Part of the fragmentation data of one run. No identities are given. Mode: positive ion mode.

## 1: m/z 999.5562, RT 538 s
<peak_mz>337.1042 338.1060 685.4329 686.4313 340.1055 999.5555 880.3810 971.4873 997.6569</peak_mz>
<rel>100 26 17 8 5 5 3 3 3</rel>

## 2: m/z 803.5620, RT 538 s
<peak_mz>141.1139 803.5558 496.2741 112.0875 142.1157 733.5043 551.3247 552.3319 495.2669 439.2010 645.4481 485.3206 267.2230 283.2618</peak_mz>
<rel>100 44 20 13 10 10 9 9 8 7 6 5 4 4</rel>

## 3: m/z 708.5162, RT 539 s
<peak_mz>663.4543 365.1351 708.5100 439.2039 269.2470 495.2657 664.4534 383.1427 327.0789 706.6156 440.2036 496.2593 366.1425 307.1163</peak_mz>
<rel>100 97 94 84 78 75 68 55 47 46 24 23 20 19</rel>

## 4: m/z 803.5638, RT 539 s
<peak_mz>141.1126 495.2651 803.5613 112.0848 439.1989 337.1036 486.3264 733.5032 485.3161 551.3270 142.1156 640.5538 734.5074 137.1191</peak_mz>
<rel>100 30 30 27 22 19 18 17 17 16 11 9 8 7</rel>

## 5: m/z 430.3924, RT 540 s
<peak_mz>295.2625 251.2395 296.2666 145.1210 233.1237 145.0684 380.7129 193.0669 329.1069 361.2229 402.7077 111.0833 135.1193 122.1076</peak_mz>
<rel>100 21 19 17 10 7 7 6 6 6 6 6 6 6</rel>

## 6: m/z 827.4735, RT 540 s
<peak_mz>365.1362 824.6799 485.3224 255.2295 825.6841 486.3237 366.1416 255.2650 823.5370 183.2137 643.5300 226.9593 252.9353 164.1056</peak_mz>
<rel>100 36 36 31 25 23 21 10 8 8 8 7 7 7</rel>

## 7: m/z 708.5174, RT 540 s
<peak_mz>365.1358 663.4526 439.2061 708.5106 269.2462 706.6203 327.0795 383.1403 495.2678 664.4626 607.3819 366.1418 367.1400 384.1437</peak_mz>
<rel>100 69 52 49 37 25 25 20 20 17 16 16 13 13</rel>

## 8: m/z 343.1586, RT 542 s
<peak_mz>163.0753 105.0328 340.3890 164.0801 301.1380 322.2029 106.0367 107.9681 211.1684 245.1627 279.2354 301.0766 227.1707 302.1451</peak_mz>
<rel>100 42 12 11 10 8 7 7 6 6 6 6 6 6</rel>

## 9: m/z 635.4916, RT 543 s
<peak_mz>627.4756 633.5858 633.4495 284.2679 632.3493 283.2621 632.5738 117.0894 617.4521 632.5107 626.9708 173.1520 629.4559 327.7540</peak_mz>
<rel>100 82 81 69 60 55 55 50 50 49 48 40 39 36</rel>

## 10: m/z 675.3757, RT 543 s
<peak_mz>675.3705 365.1331 555.4224 337.1008 281.2467 663.4530 283.2591 673.4807 327.0788 556.4306 495.2597 383.1407 284.2583 366.1570</peak_mz>
<rel>100 31 30 24 20 17 14 11 10 9 9 9 8 8</rel>

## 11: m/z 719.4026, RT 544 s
<peak_mz>719.3981 599.4490 600.4503 283.2597 283.1038 177.0940 717.4925 193.0446 618.4630 239.0843 237.0704 265.0970 313.3135 494.3351</peak_mz>
<rel>100 51 17 11 8 7 5 5 5 5 5 5 5 5</rel>

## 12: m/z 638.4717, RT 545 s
<peak_mz>638.4678 635.9905 635.4878 636.4899 626.9737 173.1535 627.9751 627.4748 269.7171 117.0908 231.1936 629.4442 233.1765 115.1121</peak_mz>
<rel>100 87 83 56 22 19 15 14 10 10 9 8 8 6</rel>

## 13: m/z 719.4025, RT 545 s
<peak_mz>719.3970 599.4492 600.4554 717.5015 309.1263 615.4456 142.9375 716.4947 717.5948 418.9851 601.4507 196.1011 237.0735 283.2643</peak_mz>
<rel>100 38 12 6 5 5 4 4 4 4 4 4 4 4</rel>

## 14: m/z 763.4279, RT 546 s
<peak_mz>763.4250 643.4763 283.2604 644.4672 283.2066 600.4418 759.5645 371.1764 645.4852 761.5399 255.2326 662.4905 325.1541 105.0704</peak_mz>
<rel>100 20 9 5 5 4 4 4 4 4 3 3 3 3</rel>

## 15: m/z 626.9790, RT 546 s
<peak_mz>626.9702 173.1536 281.2482 623.5204 624.5393 117.0905 269.7196 233.1762 289.2354 231.1973 411.3617 345.2018 272.1961 356.7748</peak_mz>
<rel>100 85 79 70 67 54 53 46 44 41 39 38 32 30</rel>

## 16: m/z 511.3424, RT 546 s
<peak_mz>511.3362 509.5431 508.5450 173.0973 495.4540 190.1711 263.2008 101.0815 466.3759 209.1194 236.2535 189.1578 231.2134 256.2856</peak_mz>
<rel>100 31 30 14 13 12 10 10 9 8 8 8 8 8</rel>

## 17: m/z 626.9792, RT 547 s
<peak_mz>626.9757 173.1522 298.7393 281.2492 115.1116 269.7196 289.2385 356.7794 624.5314 117.0900 231.1935 625.4751 623.5218 411.3593</peak_mz>
<rel>100 39 26 21 21 19 17 16 15 15 14 13 12 11</rel>

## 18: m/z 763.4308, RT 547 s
<peak_mz>763.4223 423.3440 643.4755 365.1318 644.4758 366.1346 337.1019 283.1104 424.3443 295.2252 233.1890 142.9411 283.2683 663.4883</peak_mz>
<rel>100 32 31 18 11 6 5 5 5 5 5 5 5 4</rel>

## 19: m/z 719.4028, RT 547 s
<peak_mz>719.3961 599.4477 600.4483 239.0837 283.2607 141.1153 715.5323 281.2473 717.5105 273.1978 601.4529 195.1084 618.4699 621.9431</peak_mz>
<rel>100 20 15 14 14 11 10 9 9 9 8 7 7 7</rel>

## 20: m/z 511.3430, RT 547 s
<peak_mz>511.3407 508.5426 509.5579 264.2694 490.4666 223.1700 207.0988 440.3170 310.1294 203.1894 236.2200 149.1294 219.1716 221.1365</peak_mz>
<rel>100 35 24 11 10 9 8 8 7 7 7 7 7 7</rel>

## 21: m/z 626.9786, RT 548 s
<peak_mz>626.9742 117.0921 298.7392 281.2462 327.7565 269.7200 173.1547 625.1273 231.1962 115.1110 233.1743 214.1564 624.5186 289.2362</peak_mz>
<rel>100 29 27 26 25 24 23 22 22 20 20 20 19 19</rel>

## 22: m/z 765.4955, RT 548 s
<peak_mz>365.1349 763.4215 423.3426 643.4789 366.1381 424.3470 283.2641 239.0780 644.4791 763.6281 425.3556 645.4752 313.2853 762.6218</peak_mz>
<rel>100 86 82 28 25 21 14 11 9 9 9 8 7 7</rel>

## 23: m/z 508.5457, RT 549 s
<peak_mz>508.5397 105.0337 163.0734 164.0768 122.1052 149.0565 309.2786 256.2607 323.2923 116.1034 490.4658 310.2762 284.2951 465.3897</peak_mz>
<rel>100 18 18 18 17 16 16 16 16 15 14 14 11 11</rel>

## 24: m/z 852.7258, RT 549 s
<peak_mz>283.2633 284.2639 850.7025 365.1382 511.3414 512.3427 731.5169 97.0699 345.1623 843.5515 143.1134 145.0970 238.0633 257.0437</peak_mz>
<rel>100 45 42 31 24 17 14 11 11 11 11 11 10 10</rel>

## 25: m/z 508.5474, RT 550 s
<peak_mz>508.5439 309.2775 163.0758 310.2778 284.2956 269.2525 105.0331 164.0717 256.2657 324.3055 251.1926 365.3537 189.0923 499.3613</peak_mz>
<rel>100 52 43 35 18 18 15 12 11 10 10 9 9 9</rel>

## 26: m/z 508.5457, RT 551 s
<peak_mz>508.5452 284.2948 309.2788 163.0777 105.0298 257.2664 164.0769 474.4117 239.1232 254.2495 282.2941 283.1711 111.0791 114.1301</peak_mz>
<rel>100 20 20 15 10 8 7 7 6 6 6 6 6 6</rel>

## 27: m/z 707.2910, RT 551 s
<peak_mz>365.1355 366.1392 269.2425 367.1375 705.5890 281.2420 270.2493 705.5178 704.6037 663.4365 390.2718 363.2590 219.2041 268.7661</peak_mz>
<rel>100 29 18 12 9 9 9 8 6 6 5 5 5 5</rel>

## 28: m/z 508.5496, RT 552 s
<peak_mz>508.5442 309.2709 256.2613 179.1030 506.3933 163.0760 466.4592 262.2506 268.2676 269.2419 365.3046 149.0956 232.1217 257.2737</peak_mz>
<rel>100 15 13 11 11 8 7 6 6 6 6 5 5 5</rel>

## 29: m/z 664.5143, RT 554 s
<peak_mz>269.2460 664.5112 662.5939 270.2506 661.4445 661.5513 365.1402 655.9915 661.5048 133.0839 395.3676 662.5276 658.4608 420.3095</peak_mz>
<rel>100 68 64 28 15 11 10 10 10 9 9 9 8 8</rel>

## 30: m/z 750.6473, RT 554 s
<peak_mz>750.6400 255.2306 227.2015 256.2284 283.2613 748.6293 173.1551 309.2683 121.1005 747.6358 252.8848 748.4916 748.6953 748.5405</peak_mz>
<rel>100 29 25 24 23 20 16 15 15 13 13 12 12 12</rel>

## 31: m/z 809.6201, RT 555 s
<peak_mz>809.6113 365.1353 283.2624 806.6769 173.1514 284.2637 337.1058 499.3358 117.0925 366.1396 807.5872 281.2444 806.5685 805.5372</peak_mz>
<rel>100 82 56 30 27 27 26 26 22 18 18 18 18 13</rel>

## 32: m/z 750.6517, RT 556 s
<peak_mz>750.6425 283.2613 255.2334 747.5148 95.0840 748.6440 748.5391 747.6517 272.2096 669.4713 257.2248 267.2320 365.1373 606.9451</peak_mz>
<rel>100 32 22 16 12 11 11 9 8 8 8 7 7 7</rel>

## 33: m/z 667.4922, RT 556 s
<peak_mz>664.5101 667.4875 665.0128 665.5137 269.2480 656.9924 656.0038 173.1502 656.4893 117.0914 231.1922 115.1088 665.4389 283.2604</peak_mz>
<rel>100 68 57 40 11 10 9 9 9 8 7 6 6 5</rel>

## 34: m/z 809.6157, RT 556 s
<peak_mz>283.2635 809.6182 365.1355 281.2442 806.6697 337.1047 284.2671 807.6729 366.1378 173.1530 232.1953 801.1191 117.0898 806.5927</peak_mz>
<rel>100 67 43 32 27 25 19 16 13 11 11 11 10 9</rel>

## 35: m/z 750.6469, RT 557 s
<peak_mz>750.6437 255.2308 283.2626 748.6290 284.2625 270.2472 256.2372 747.5269 479.3140 746.5193 669.9623 394.2849 746.6623 165.0980</peak_mz>
<rel>100 59 32 29 19 16 13 13 12 12 11 11 11 10</rel>

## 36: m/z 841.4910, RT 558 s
<peak_mz>365.1353 499.3391 366.1387 500.3435 525.3491 839.5646 107.0898 267.9908 499.2373 670.4803 326.8779 368.1414 256.1586 409.8297</peak_mz>
<rel>100 87 32 28 9 9 7 7 7 6 6 6 6 5</rel>

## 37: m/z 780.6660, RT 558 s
<peak_mz>780.6547 255.2302 337.1053 215.1447 776.6237 777.5101 778.6540 297.2716 256.2323 365.1323 437.3505 283.2773 221.1308 257.2450</peak_mz>
<rel>100 57 30 20 17 15 15 14 13 12 12 12 10 10</rel>

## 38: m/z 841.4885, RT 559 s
<peak_mz>365.1336 499.3358 366.1379 500.3421 525.3658 367.1360 526.3616 837.5741 243.1030 501.3429 254.2145 501.4253 838.6229 395.8103</peak_mz>
<rel>100 97 67 46 11 8 7 7 7 7 7 7 7 7</rel>

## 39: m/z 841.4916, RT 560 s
<peak_mz>365.1359 499.3368 366.1379 525.3613 499.1614 337.1032 838.6552 500.3471 414.8037 501.3382 438.3167 283.2637 338.1062 391.3330</peak_mz>
<rel>100 57 22 16 11 10 9 9 8 8 8 8 8 8</rel>

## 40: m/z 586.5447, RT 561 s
<peak_mz>281.2451 387.3103 282.2493 283.2608 569.5158 584.4321 121.1011 279.2294 333.3008 570.5171 311.2616 418.0661 209.1219 291.2099</peak_mz>
<rel>100 40 30 15 14 13 12 9 9 9 9 9 8 8</rel>

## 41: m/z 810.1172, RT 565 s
<peak_mz>283.2632 810.1165 365.1344 806.6642 281.2493 115.1112 807.6758 173.1530 366.1361 284.2686 231.1951 117.0902 233.1759 282.2487</peak_mz>
<rel>100 96 70 19 19 17 14 13 13 12 12 11 8 8</rel>

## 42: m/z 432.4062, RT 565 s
<peak_mz>297.2784 298.2815 167.0692 365.1423 416.3889 329.1610 152.0797 268.2382 155.1826 321.2259 183.2137 161.1061 195.1224 207.0940</peak_mz>
<rel>100 41 16 12 11 10 10 10 10 10 9 9 9 9</rel>

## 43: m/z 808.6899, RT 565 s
<peak_mz>283.2631 808.6873 365.1368 806.6750 173.1534 231.1941 117.0892 366.1499 214.1559 801.1100 269.7191 289.2387 299.2419 115.1109</peak_mz>
<rel>100 79 43 38 33 24 18 18 16 15 15 15 14 13</rel>

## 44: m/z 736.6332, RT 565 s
<peak_mz>255.2318 736.6284 256.2384 734.5663 298.7607 733.5623 733.6500 443.2805 734.6401 117.0696 533.3868 664.9874 135.0847 281.2527</peak_mz>
<rel>100 57 25 19 15 11 11 10 10 9 9 9 9 9</rel>

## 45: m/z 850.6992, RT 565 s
<peak_mz>850.6928 281.2480 283.2621 219.2084 135.1184 807.9796 848.5856 281.2861 337.2331 233.1831 365.1353 847.5727 109.0971 284.2672</peak_mz>
<rel>100 22 18 14 10 8 8 7 7 6 6 6 6 6</rel>

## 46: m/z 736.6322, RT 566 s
<peak_mz>736.6290 255.2313 297.2766 734.6526 365.1430 259.1702 256.2373 287.1827 125.1386 202.1789 377.2774 291.2134 719.6135 173.1529</peak_mz>
<rel>100 73 16 11 11 10 10 10 10 10 10 9 9 9</rel>

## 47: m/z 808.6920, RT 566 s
<peak_mz>808.6891 283.2647 806.6711 284.2654 173.1531 243.1751 269.7174 233.1758 327.7633 231.1939 298.7389 270.2183 241.1990 801.0987</peak_mz>
<rel>100 72 51 21 19 16 16 15 14 14 12 12 11 10</rel>

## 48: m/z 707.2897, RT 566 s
<peak_mz>365.1353 366.1388 704.6076 267.2319 310.2767 689.5529 705.6204 323.2921 311.2968 269.2440 367.1384 589.4813 175.1362 526.1907</peak_mz>
<rel>100 44 11 9 7 7 7 7 6 6 6 5 5 5</rel>

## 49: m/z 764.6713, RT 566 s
<peak_mz>283.2639 764.6605 762.6417 284.2674 255.2238 761.5602 281.2435 337.1053 401.2845 249.2007 665.9466 275.1537 157.0982 261.1215</peak_mz>
<rel>100 85 50 26 17 12 12 11 11 10 10 9 9 9</rel>

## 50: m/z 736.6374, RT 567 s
<peak_mz>736.6269 255.2291 256.2338 734.6359 733.6345 281.2527 296.2638 173.9278 117.0933 270.2251 315.1995 173.1524 455.8183 231.1168</peak_mz>
<rel>100 98 23 18 15 14 13 12 12 11 11 11 11 11</rel>

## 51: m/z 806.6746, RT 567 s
<peak_mz>283.2628 806.6683 173.1549 233.1724 231.1959 117.0890 298.7381 269.7204 289.2361 281.2472 801.6024 801.0900 284.2670 803.5468</peak_mz>
<rel>100 65 35 28 21 21 21 21 19 18 17 16 15 13</rel>

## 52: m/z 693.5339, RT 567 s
<peak_mz>255.2318 693.5350 256.2348 690.5208 691.5411 117.0939 173.1505 293.1711 685.5163 115.1078 233.1696 692.0194 309.2815 690.6114</peak_mz>
<rel>100 89 42 24 19 18 18 14 13 13 13 13 12 11</rel>

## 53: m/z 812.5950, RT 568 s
<peak_mz>810.1146 809.6147 812.5911 810.6133 283.2627 284.2655 115.1106 810.6938 173.1517 808.6921 117.0922 801.6095 357.2780 347.2767</peak_mz>
<rel>100 98 87 70 42 25 21 21 19 16 13 12 11 8</rel>

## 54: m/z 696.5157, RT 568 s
<peak_mz>694.0336 693.5284 694.5291 173.1530 175.1335 233.1758 255.2311 256.2357 687.4922 283.2683 679.4528 685.0115 269.2484 231.1879</peak_mz>
<rel>100 90 60 29 21 20 20 14 13 12 11 11 10 9</rel>

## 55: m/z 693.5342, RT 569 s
<peak_mz>693.5302 255.2303 173.1560 685.0189 117.0913 691.5168 691.5620 685.5171 115.1110 690.5056 690.6415 115.0699 679.4412 231.1922</peak_mz>
<rel>100 18 10 7 6 6 6 5 5 4 4 3 3 3</rel>

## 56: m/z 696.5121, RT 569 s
<peak_mz>693.5269 694.0312 696.5068 694.5330 115.1113 685.0100 173.1513 693.6199 256.2325 117.0908 101.0976 231.1953 175.1381 255.2297</peak_mz>
<rel>100 78 62 52 22 10 9 9 8 8 8 7 7 7</rel>

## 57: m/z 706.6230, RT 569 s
<peak_mz>365.1358 706.6157 255.2307 283.2625 366.1363 256.2348 704.6087 284.2660 367.1398 269.2494 703.6222 159.1360 309.2723 366.2780</peak_mz>
<rel>100 46 22 19 18 13 13 12 11 10 8 6 6 6</rel>

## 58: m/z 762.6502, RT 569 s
<peak_mz>762.6442 283.2643 281.2498 95.0847 284.2662 307.2696 266.0283 760.5550 177.1074 760.8615 117.0933 533.3531 119.0877 287.9616</peak_mz>
<rel>100 94 32 23 22 20 16 16 15 15 14 14 13 13</rel>

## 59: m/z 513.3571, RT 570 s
<peak_mz>513.3544 331.2602 221.1898 163.0756 312.8035 325.3086 123.0387 392.7346 443.3725 469.4268 511.4666 510.3910 511.3865</peak_mz>
<rel>100 8 8 7 7 6 6 6 6 6 6 5 5</rel>

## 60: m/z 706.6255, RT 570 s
<peak_mz>365.1358 706.6171 366.1366 255.2324 283.2645 367.1430 309.2808 704.5131 267.2322 284.2664 256.2329 704.6027 505.3914 280.1833</peak_mz>
<rel>100 58 46 23 22 12 9 7 7 6 6 6 5 5</rel>

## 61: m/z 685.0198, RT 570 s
<peak_mz>685.0142 173.1515 367.1408 347.2776 682.5438 231.1987 365.1469 298.7434 683.5088 386.2987 402.2289 367.2742 295.2644 271.2229</peak_mz>
<rel>100 71 59 55 55 43 41 38 38 34 32 32 31 30</rel>

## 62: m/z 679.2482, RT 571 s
<peak_mz>365.1358 337.1038 283.2608 366.1371 676.5255 677.6013 338.1112 677.4692 284.2609 367.1431 676.5992 281.2446 383.1425 439.2050</peak_mz>
<rel>100 40 26 25 9 9 8 8 7 7 7 6 6 6</rel>

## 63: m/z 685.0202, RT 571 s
<peak_mz>685.0165 173.1536 231.1942 683.1633 269.7141 115.1114 175.1323 681.5656 682.5623 232.2033 295.2637 681.9916 682.8389 289.2356</peak_mz>
<rel>100 49 33 32 25 22 21 19 16 16 16 15 15 13</rel>

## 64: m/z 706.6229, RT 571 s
<peak_mz>365.1347 706.6178 255.2316 283.2613 366.1377 256.2327 704.9866 704.6039 704.0069 703.5357 284.2705 367.2489 362.0281 704.5287</peak_mz>
<rel>100 64 38 29 20 15 13 11 11 8 8 7 7 7</rel>

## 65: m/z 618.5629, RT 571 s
<peak_mz>269.2462 618.5631 281.2495 337.1089 419.3358 616.4246 365.1317 253.2041 177.1136 309.2771 609.9170 270.2480 282.2485 219.2187</peak_mz>
<rel>100 31 19 13 13 13 12 11 10 9 9 9 9 8</rel>

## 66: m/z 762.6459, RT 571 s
<peak_mz>283.2630 762.6402 284.2662 281.2459 759.5375 313.1904 307.2591 265.1726 366.1409 498.8415 626.1155 231.2028 253.2864 269.2518</peak_mz>
<rel>100 84 38 30 16 14 14 13 12 12 12 12 12 12</rel>

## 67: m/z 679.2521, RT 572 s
<peak_mz>365.1356 337.1036 366.1359 338.1110 676.6044 283.2655 663.4526 284.2687 269.2528 677.4329 677.5633 677.6331 231.1898 440.2127</peak_mz>
<rel>100 86 32 28 18 14 12 11 10 9 8 8 8 7</rel>

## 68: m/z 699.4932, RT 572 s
<peak_mz>696.5101 697.0109 696.0092 699.4880 697.5095 687.4996 173.1537 687.9965 309.2772 115.1109 272.1935 174.1615 231.1973 487.3212</peak_mz>
<rel>100 83 79 29 20 9 8 7 7 5 5 5 4 4</rel>

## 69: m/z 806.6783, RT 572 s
<peak_mz>806.6727 283.2610 281.2478 231.1900 270.2236 385.7909 239.2031 284.2641 289.2325 269.7153 115.1126 173.1541 233.1770 282.2520</peak_mz>
<rel>100 39 29 14 14 13 12 12 12 11 11 11 9 9</rel>

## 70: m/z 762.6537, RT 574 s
<peak_mz>762.6476 283.2644 284.2686 281.2459 760.2224 759.5445 760.5314 760.6354 589.4960 759.2114 371.2535 106.0409 759.6153 221.1544</peak_mz>
<rel>100 68 25 19 14 13 12 11 9 9 8 7 7 7</rel>

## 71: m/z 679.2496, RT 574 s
<peak_mz>365.1357 337.1045 366.1384 338.1065 283.2632 339.1119 367.1404 496.2685 677.6073 663.4384 676.4958 677.5117 675.5143</peak_mz>
<rel>100 34 17 11 11 6 6 5 4 4 4 4 4</rel>

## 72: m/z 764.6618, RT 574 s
<peak_mz>764.6583 283.2627 762.6495 281.2462 284.2654 109.1025 762.5558 213.1834 307.2617 175.1379 337.0979 761.5737 761.6426 149.1246</peak_mz>
<rel>100 100 41 33 19 12 10 10 10 8 8 8 7 6</rel>

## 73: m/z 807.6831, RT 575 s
<peak_mz>281.2473 807.6740 283.2628 284.2670 115.1093 237.2250 133.0860 298.7346 308.7340 243.1757 308.2571 231.1980 337.1213 121.1002</peak_mz>
<rel>100 90 77 47 27 27 20 19 19 18 18 18 18 17</rel>

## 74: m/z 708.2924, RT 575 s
<peak_mz>365.1347 366.1365 706.5886 255.2228 367.1453 705.5204 705.6024 281.2451 706.5225 283.2622 704.6006 691.5102 205.1983 411.3526</peak_mz>
<rel>100 27 19 10 9 9 9 9 7 7 7 6 5 5</rel>

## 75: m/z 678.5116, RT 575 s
<peak_mz>365.1366 337.1042 366.1403 678.5094 283.2630 676.6100 269.2498 338.1067 551.3253 675.5135 281.2511 676.0080 676.4985 133.0838</peak_mz>
<rel>100 43 14 14 10 10 10 9 5 5 5 4 3 3</rel>

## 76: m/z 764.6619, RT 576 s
<peak_mz>764.6572 283.2631 762.6431 284.2661 281.2491 282.2484 227.2039 437.3308 661.9911 323.2891 291.2134 175.1327 190.1192 545.4059</peak_mz>
<rel>100 89 42 36 23 19 8 8 8 7 7 7 7 7</rel>

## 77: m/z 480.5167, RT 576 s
<peak_mz>480.5175 141.1138 256.2628 435.3718 478.2281 112.0848 462.8201 170.1488 329.1574 163.0807 228.2210 258.2696 275.9062 319.3470</peak_mz>
<rel>100 43 16 11 11 9 8 7 7 7 7 7 7 7</rel>

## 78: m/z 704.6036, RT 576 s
<peak_mz>365.1356 704.6038 366.1381 309.2772 702.6130 687.5685 281.2462 308.2625 141.1106 702.4945 303.9002 305.2119 91.0539 135.0801</peak_mz>
<rel>100 49 21 19 17 12 12 11 10 8 7 7 7 7</rel>

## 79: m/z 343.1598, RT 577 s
<peak_mz>163.0748 105.0324 164.0790 151.0589 137.9749 251.1991 177.1100 133.0839 223.1311 247.1720 219.2130 106.0356</peak_mz>
<rel>100 49 14 10 10 9 9 8 8 8 7 5</rel>

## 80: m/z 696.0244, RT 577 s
<peak_mz>693.5293 694.0319 115.1123 255.2317 685.0194 685.5219 173.1546 692.6029 174.1553 256.2350 117.0922 231.1946 233.1745 429.2851</peak_mz>
<rel>100 80 11 11 11 10 9 8 6 6 6 5 5 4</rel>

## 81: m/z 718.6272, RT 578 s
<peak_mz>283.2618 718.6176 281.2463 307.2690 282.2440 135.1194 716.5552 715.5344 284.2735 99.0430 285.2519 95.0821 107.0878 107.9661</peak_mz>
<rel>100 53 23 20 18 16 10 9 9 9 8 8 8 8</rel>

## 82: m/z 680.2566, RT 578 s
<peak_mz>365.1359 337.1063 366.1383 338.1077 678.5082 677.6183 676.5938 367.1403 663.4377 283.2617 495.2646 645.5017 339.0983 173.1538</peak_mz>
<rel>100 54 14 9 8 6 6 5 5 5 4 3 3 3</rel>

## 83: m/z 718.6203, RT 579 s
<peak_mz>718.6146 283.2625 281.2522 284.2607 298.7348 307.2618 357.7921 523.3803 716.5315 121.0980 399.3152 141.1188 267.0477 270.2178</peak_mz>
<rel>100 89 41 28 24 17 16 14 14 14 14 13 13 13</rel>

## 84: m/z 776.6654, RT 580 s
<peak_mz>776.6619 281.2486 269.2478 295.2652 121.1002 774.5595 371.1001 127.0767 774.0264 283.2606 773.5760 491.3160 759.6312 713.1357</peak_mz>
<rel>100 17 17 17 15 14 12 11 11 11 10 10 10 9</rel>

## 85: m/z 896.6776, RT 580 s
<peak_mz>896.6758 173.1543 117.0918 115.1103 234.1740 118.0938 894.7208 174.1566 294.2309 281.2426 145.1211 255.1601 154.1637 233.1760</peak_mz>
<rel>100 30 19 17 15 14 14 14 11 10 10 9 9 9</rel>

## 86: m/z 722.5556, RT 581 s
<peak_mz>722.5527 283.2637 720.6349 719.6243 284.2669 281.2451 714.0372 720.2072 283.1800 115.1105 117.0912 282.2533 718.6071 720.5448</peak_mz>
<rel>100 67 57 29 28 26 24 20 18 18 16 15 14 14</rel>

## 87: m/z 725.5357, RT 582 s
<peak_mz>723.0497 722.5522 725.5308 723.5601 724.0335 283.2597 115.1107 231.1963 722.1980 173.1545 714.5281 381.1088 722.6433 269.7145</peak_mz>
<rel>100 87 84 71 21 17 14 12 11 11 10 9 9 8</rel>

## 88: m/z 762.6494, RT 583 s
<peak_mz>762.6442 283.2632 281.2498 760.5369 282.2453 401.3042 284.2631 760.6362 95.0839 121.0992 759.0527 282.0501 757.4679 179.1268</peak_mz>
<rel>100 38 30 11 10 9 9 8 8 8 8 7 7 7</rel>

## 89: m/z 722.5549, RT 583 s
<peak_mz>722.5507 283.2628 720.6235 714.0345 173.1577 281.2478 720.5455 718.6251 115.1114 714.5497 284.2676 719.6200 715.0487 117.0887</peak_mz>
<rel>100 22 20 9 9 8 6 5 5 5 4 4 4 4</rel>

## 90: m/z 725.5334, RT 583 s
<peak_mz>722.5483 723.0524 725.5297 723.5586 173.1538 714.0361 115.1117 721.6324 283.2653 289.2420 231.1954 722.6428 685.4367 175.1336</peak_mz>
<rel>100 77 49 38 11 9 6 6 6 4 4 4 4 4</rel>

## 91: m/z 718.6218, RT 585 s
<peak_mz>718.6175 281.2487 173.1525 283.2622 714.0276 233.1776 298.7385 115.1111 269.7157 284.2665 231.1979 308.2486 327.7617 214.1507</peak_mz>
<rel>100 80 62 60 40 37 35 34 28 28 26 25 24 21</rel>

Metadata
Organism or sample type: Homo sapiens
Instrument: maXis
Study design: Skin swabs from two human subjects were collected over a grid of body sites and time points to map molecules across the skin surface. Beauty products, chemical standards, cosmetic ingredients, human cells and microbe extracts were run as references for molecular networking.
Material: skin swab
Study: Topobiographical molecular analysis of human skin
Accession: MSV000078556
